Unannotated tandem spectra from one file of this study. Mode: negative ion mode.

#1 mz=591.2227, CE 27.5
78.958 (11),
96.969 (10),
125.024 (4),
151.076 (15),
195.066 (100),
196.069 (5),
233.095 (19),
357.120 (23),
358.123 (2)

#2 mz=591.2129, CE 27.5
78.958 (4),
79.956 (3),
96.959 (100)

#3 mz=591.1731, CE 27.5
121.029 (100),
122.032 (4)

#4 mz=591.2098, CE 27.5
59.013 (100),
71.013 (32),
72.992 (3),
85.028 (5),
87.008 (2),
89.023 (41),
101.023 (17),
113.024 (12),
119.034 (15),
143.034 (3),
161.045 (3),
179.055 (6),
191.056 (2)

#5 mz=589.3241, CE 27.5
72.992 (2),
75.008 (100)

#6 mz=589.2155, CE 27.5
71.013 (2),
85.028 (2),
108.021 (44),
109.029 (7),
113.096 (2),
135.044 (2),
152.011 (79),
153.018 (5),
159.102 (14),
163.039 (4),
191.056 (2),
429.105 (10),
447.116 (2),
589.215 (100)

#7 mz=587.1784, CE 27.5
59.013 (4),
71.013 (2),
72.992 (33),
113.024 (5),
119.049 (100),
120.053 (4),
145.029 (5),
147.045 (14),
162.032 (2),
163.040 (71),
164.043 (3),
277.072 (3),
439.125 (27),
440.128 (3),
587.178 (12)

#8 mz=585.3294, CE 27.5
59.013 (100),
71.013 (5),
73.028 (6),
83.013 (2),
101.023 (8),
113.024 (4),
134.037 (4),
161.024 (2),
161.045 (3),
189.017 (4),
191.056 (4),
201.017 (17),
499.197 (6)

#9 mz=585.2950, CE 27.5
59.012 (56),
71.012 (11),
72.991 (34),
88.986 (27),
89.022 (16),
91.001 (11),
97.027 (7),
101.022 (7),
113.022 (13),
127.076 (15),
191.071 (17),
205.087 (13),
313.182 (25),
345.208 (89),
346.211 (11),
363.219 (100),
364.223 (13),
585.295 (7)

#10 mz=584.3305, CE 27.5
59.013 (9),
61.987 (100),
71.013 (5),
85.028 (2),
101.024 (3),
191.056 (4),
523.349 (2),
524.353 (8),
540.291 (8)

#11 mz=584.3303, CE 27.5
59.013 (4),
61.987 (100),
191.056 (2),
201.040 (3),
261.062 (5)

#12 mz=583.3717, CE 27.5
59.013 (50),
61.987 (46),
71.013 (35),
73.028 (10),
83.013 (6),
85.028 (16),
87.008 (8),
89.023 (14),
96.959 (9),
101.023 (25),
113.024 (13),
119.049 (6),
161.045 (8),
191.056 (13),
361.297 (33),
523.350 (100),
524.353 (16),
539.288 (25)

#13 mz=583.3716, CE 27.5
59.013 (40),
61.987 (9),
71.013 (26),
85.029 (12),
89.023 (10),
101.023 (17),
113.024 (10),
134.037 (9),
143.050 (11),
145.029 (13),
150.032 (23),
165.055 (24),
175.040 (11),
195.066 (15),
361.296 (9),
523.350 (100),
524.354 (18),
535.199 (12)

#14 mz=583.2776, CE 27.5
59.013 (26),
71.013 (10),
73.028 (4),
85.028 (5),
96.959 (100),
101.024 (5),
113.024 (6),
119.049 (3),
155.107 (17),
175.040 (3),
191.035 (3),
191.056 (5),
199.098 (8),
209.046 (3),
335.224 (4),
437.184 (6),
539.288 (25),
540.290 (4)

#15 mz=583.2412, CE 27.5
59.013 (6),
61.987 (3),
71.013 (3),
73.028 (3),
96.959 (25),
119.049 (2),
133.029 (2),
137.097 (7),
155.107 (100),
156.111 (5),
161.024 (5),
163.040 (2),
191.056 (3),
199.097 (40),
200.101 (2),
583.241 (55)

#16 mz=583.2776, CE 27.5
59.013 (26),
71.013 (10),
73.028 (4),
85.028 (5),
96.959 (100),
101.024 (5),
113.024 (6),
119.049 (3),
155.107 (17),
175.040 (3),
191.035 (3),
191.056 (5),
199.098 (8),
209.046 (3),
335.224 (4),
437.184 (6),
539.288 (25),
540.290 (4)

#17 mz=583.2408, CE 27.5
59.013 (10),
71.013 (4),
73.028 (5),
85.028 (2),
96.959 (19),
101.023 (3),
113.023 (2),
137.097 (7),
150.032 (8),
155.107 (100),
156.111 (5),
165.055 (10),
191.056 (6),
195.066 (8),
199.097 (45),
437.185 (3),
539.289 (8),
583.241 (56)

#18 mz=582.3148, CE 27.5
59.013 (8),
61.987 (100),
71.013 (5),
85.028 (3),
89.023 (2),
101.023 (4),
113.024 (2),
191.056 (2),
361.297 (3),
522.337 (3),
523.350 (12),
539.287 (4)

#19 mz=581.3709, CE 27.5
59.013 (100),
277.218 (3)

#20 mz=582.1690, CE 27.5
61.987 (100),
195.066 (6),
196.069 (2),
357.120 (3)

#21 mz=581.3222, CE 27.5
59.013 (3),
61.987 (100),
279.233 (5),
280.237 (8),
281.240 (5),
282.243 (3),
507.320 (5)

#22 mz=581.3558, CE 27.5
59.013 (52),
61.987 (100),
71.013 (38),
78.958 (9),
85.028 (18),
87.008 (18),
89.023 (20),
93.034 (20),
96.959 (11),
101.023 (24),
113.024 (15),
173.045 (19),
191.056 (41),
201.150 (11),
359.281 (24),
521.334 (98),
522.339 (16),
563.214 (17)

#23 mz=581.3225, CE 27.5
59.013 (2),
61.987 (100),
279.233 (3),
280.237 (2),
507.320 (3)

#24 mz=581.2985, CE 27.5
59.013 (100),
61.987 (4),
71.013 (12),
71.065 (5),
73.029 (2),
78.958 (2),
85.029 (3),
96.959 (6),
113.024 (6),
148.052 (27),
161.045 (13),
163.076 (16),
183.140 (3),
195.139 (5),
213.150 (71),
214.153 (4),
237.149 (3),
249.151 (3)

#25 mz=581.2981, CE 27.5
59.013 (100),
71.013 (2),
85.029 (2),
113.024 (3),
317.213 (2),
461.256 (18),
462.259 (2)

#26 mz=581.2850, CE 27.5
59.013 (29),
61.987 (46),
71.013 (45),
73.028 (14),
83.013 (6),
85.028 (21),
89.023 (22),
93.034 (8),
99.008 (14),
101.023 (32),
113.024 (13),
149.045 (5),
161.045 (8),
191.056 (17),
227.166 (6),
389.219 (6),
521.262 (100),
522.264 (15)

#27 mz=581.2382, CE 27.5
59.013 (100),
71.013 (22),
73.028 (26),
78.958 (7),
83.013 (8),
85.029 (2),
89.023 (9),
96.969 (5),
101.023 (26),
113.024 (11),
119.034 (5),
131.034 (3),
143.035 (4),
149.045 (6),
161.045 (10),
221.066 (4),
233.095 (5)

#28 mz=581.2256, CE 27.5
59.013 (5),
133.029 (36),
135.045 (10),
161.024 (100),
162.027 (5),
179.035 (5),
495.223 (2),
537.235 (63),
538.239 (10)

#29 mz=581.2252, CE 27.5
59.013 (9),
122.037 (4),
133.029 (37),
135.045 (10),
149.024 (7),
150.032 (32),
161.024 (100),
162.027 (11),
165.055 (29),
175.040 (6),
179.035 (7),
195.066 (16),
355.120 (8),
367.119 (14),
533.182 (9),
537.233 (61),
538.238 (9),
551.195 (5)

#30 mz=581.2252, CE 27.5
59.013 (9),
122.037 (4),
133.029 (37),
135.045 (10),
149.024 (7),
150.032 (32),
161.024 (100),
162.027 (11),
165.055 (29),
175.040 (6),
179.035 (7),
195.066 (16),
355.120 (8),
367.119 (14),
533.182 (9),
537.233 (61),
538.238 (9),
551.195 (5)

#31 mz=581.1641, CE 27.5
59.013 (5),
61.987 (100),
71.013 (2),
93.034 (4),
173.045 (3),
191.056 (8),
563.215 (4)

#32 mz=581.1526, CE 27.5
59.013 (10),
71.013 (4),
75.008 (7),
85.028 (4),
93.034 (11),
108.021 (56),
109.029 (10),
137.024 (15),
151.040 (8),
152.011 (100),
153.016 (5),
163.040 (5),
191.056 (7),
285.039 (7),
286.042 (6),
287.047 (5),
429.105 (26),
581.151 (83)

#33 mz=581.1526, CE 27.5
59.013 (3),
71.013 (6),
73.028 (2),
85.028 (2),
99.008 (4),
101.024 (4),
113.024 (2),
125.024 (5),
133.029 (13),
134.037 (7),
135.044 (100),
136.048 (4),
161.024 (47),
162.027 (2),
179.035 (76),
180.038 (3),
455.120 (5),
581.152 (56)

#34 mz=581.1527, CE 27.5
59.013 (2),
71.013 (5),
73.028 (3),
99.008 (4),
101.024 (5),
113.024 (2),
125.024 (4),
133.029 (16),
134.037 (8),
135.044 (100),
136.048 (4),
161.024 (44),
162.028 (2),
179.035 (62),
180.038 (4),
191.056 (2),
455.121 (3),
581.153 (51)

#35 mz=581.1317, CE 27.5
59.013 (68),
61.987 (14),
71.013 (20),
87.008 (14),
93.034 (33),
95.049 (12),
119.049 (29),
147.045 (16),
163.040 (25),
173.045 (17),
191.056 (37),
195.081 (100),
196.084 (13),
281.032 (22),
311.094 (17),
477.120 (20),
537.142 (17),
563.215 (16)

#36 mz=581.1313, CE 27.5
59.013 (100),
71.013 (16),
85.028 (10),
87.008 (15),
93.034 (9),
117.034 (27),
119.050 (26),
143.050 (51),
145.029 (75),
147.045 (12),
163.040 (29),
173.045 (9),
187.040 (26),
191.056 (22),
201.040 (10),
461.256 (12),
537.140 (10),
563.215 (10)

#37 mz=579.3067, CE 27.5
61.987 (100),
80.964 (4),
82.960 (3),
119.050 (2),
151.003 (4),
271.062 (3),
277.218 (2),
505.304 (2)

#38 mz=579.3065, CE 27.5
59.013 (2),
61.987 (100),
277.218 (5),
278.221 (6),
279.224 (4),
505.303 (3)

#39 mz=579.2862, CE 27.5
71.013 (8),
78.985 (6),
79.956 (10),
80.964 (70),
85.029 (3),
94.980 (16),
96.959 (3),
106.980 (3),
122.975 (5),
125.024 (4),
134.975 (5),
148.991 (6),
152.986 (7),
164.986 (11),
225.008 (17),
279.234 (3),
299.045 (3),
579.286 (100)

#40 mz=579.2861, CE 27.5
71.013 (6),
78.985 (5),
79.956 (10),
80.964 (66),
85.029 (3),
94.980 (15),
96.959 (4),
101.024 (3),
106.980 (3),
122.975 (4),
125.024 (3),
134.975 (4),
148.991 (6),
152.986 (5),
164.986 (12),
225.008 (16),
299.045 (3),
579.286 (100)

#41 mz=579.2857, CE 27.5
71.013 (8),
78.985 (6),
79.956 (10),
80.964 (74),
85.028 (4),
94.980 (16),
101.024 (3),
122.975 (6),
125.024 (4),
134.975 (5),
148.991 (6),
152.986 (8),
164.986 (13),
206.997 (3),
225.008 (21),
279.234 (4),
417.266 (12),
579.286 (100)

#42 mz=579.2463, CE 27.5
59.013 (21),
61.987 (6),
71.013 (14),
73.028 (9),
84.950 (4),
87.008 (3),
93.034 (5),
97.028 (8),
101.023 (5),
189.128 (21),
191.055 (8),
191.071 (4),
205.087 (19),
313.182 (100),
314.185 (11),
331.192 (18),
355.192 (13),
373.203 (7)

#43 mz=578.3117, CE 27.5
59.013 (2),
78.958 (100),
96.969 (9),
152.995 (14),
171.006 (19),
268.096 (3),
578.311 (57)

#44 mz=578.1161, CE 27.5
59.013 (7),
72.992 (5),
85.028 (6),
93.034 (8),
109.029 (5),
121.029 (5),
123.044 (5),
135.044 (43),
137.024 (6),
149.024 (5),
161.023 (5),
173.045 (11),
179.035 (48),
191.056 (100),
192.059 (5),
193.015 (4),
353.088 (92),
354.092 (9)

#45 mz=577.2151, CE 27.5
57.033 (4),
59.013 (28),
71.013 (22),
72.992 (4),
73.028 (5),
75.008 (27),
85.028 (25),
87.008 (7),
89.023 (6),
99.008 (8),
101.024 (6),
113.024 (27),
134.037 (6),
173.045 (4),
175.024 (5),
193.050 (10),
533.225 (100),
534.229 (16)

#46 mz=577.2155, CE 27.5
59.013 (26),
71.013 (21),
72.992 (4),
73.028 (4),
75.008 (22),
85.028 (23),
87.008 (7),
93.034 (4),
99.008 (7),
101.024 (6),
113.024 (23),
133.029 (5),
135.045 (5),
161.024 (10),
191.056 (9),
337.109 (7),
533.225 (100),
534.228 (16)

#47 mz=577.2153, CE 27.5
57.033 (4),
59.013 (43),
71.013 (32),
72.992 (5),
73.028 (6),
75.008 (24),
85.028 (29),
87.008 (9),
89.023 (17),
93.034 (4),
99.008 (15),
101.024 (9),
113.024 (29),
173.046 (5),
191.056 (11),
193.050 (4),
533.226 (100),
534.229 (15)

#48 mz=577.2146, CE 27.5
57.033 (4),
59.013 (31),
71.013 (16),
72.992 (4),
73.028 (3),
75.008 (22),
85.028 (20),
87.008 (6),
99.008 (6),
101.023 (6),
113.024 (22),
133.029 (12),
135.044 (14),
161.024 (36),
179.035 (10),
455.121 (6),
533.223 (100),
534.226 (17)

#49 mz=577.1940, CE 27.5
59.013 (4),
71.013 (8),
85.029 (5),
101.023 (5),
108.021 (6),
117.034 (5),
132.021 (15),
134.037 (69),
149.060 (7),
152.011 (14),
160.016 (59),
175.040 (100),
176.043 (5),
191.056 (5),
193.050 (92),
194.054 (4),
401.145 (5),
577.198 (33)

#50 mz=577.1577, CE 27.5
59.013 (3),
61.987 (7),
71.013 (2),
85.028 (4),
108.021 (53),
109.029 (8),
113.024 (2),
135.044 (2),
147.045 (15),
152.011 (100),
153.017 (4),
163.040 (4),
191.056 (6),
429.105 (22),
430.108 (2),
577.157 (81)

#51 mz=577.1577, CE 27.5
59.013 (2),
72.992 (29),
93.034 (54),
113.024 (4),
119.049 (100),
120.053 (5),
137.024 (59),
138.027 (2),
145.029 (4),
163.040 (69),
164.043 (4),
191.056 (5),
277.072 (3),
353.089 (2),
439.125 (21),
440.130 (3),
457.136 (21),
577.157 (38)

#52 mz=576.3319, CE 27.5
59.013 (29),
71.013 (4),
78.958 (28),
78.985 (3),
79.956 (6),
80.964 (38),
94.980 (10),
148.991 (4),
152.985 (3),
152.995 (3),
164.986 (7),
168.043 (5),
224.069 (12),
225.007 (12),
277.218 (100),
278.221 (11),
502.295 (79),
503.298 (12)

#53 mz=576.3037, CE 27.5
61.987 (100),
278.221 (2)

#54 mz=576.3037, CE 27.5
59.013 (2),
61.987 (100),
277.218 (5),
278.221 (9),
279.224 (5),
280.227 (3)

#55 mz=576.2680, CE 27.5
59.013 (5),
61.987 (100),
93.034 (2),
191.056 (4)

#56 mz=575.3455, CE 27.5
59.013 (100),
61.987 (33),
71.013 (6),
73.028 (2),
85.029 (3),
93.033 (3),
101.023 (3),
113.023 (3),
137.024 (2),
191.056 (2),
471.334 (7),
489.345 (3)

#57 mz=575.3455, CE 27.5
59.013 (100),
61.987 (33),
71.013 (6),
73.028 (2),
85.029 (3),
93.033 (3),
101.023 (3),
113.023 (3),
137.024 (2),
191.056 (2),
471.334 (7),
489.345 (3)

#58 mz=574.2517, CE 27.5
61.987 (100)

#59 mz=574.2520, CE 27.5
61.987 (100)

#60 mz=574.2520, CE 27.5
61.987 (100),
191.056 (2)

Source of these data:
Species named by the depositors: Solidago canadensis
MS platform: Q Exactive
Dataset: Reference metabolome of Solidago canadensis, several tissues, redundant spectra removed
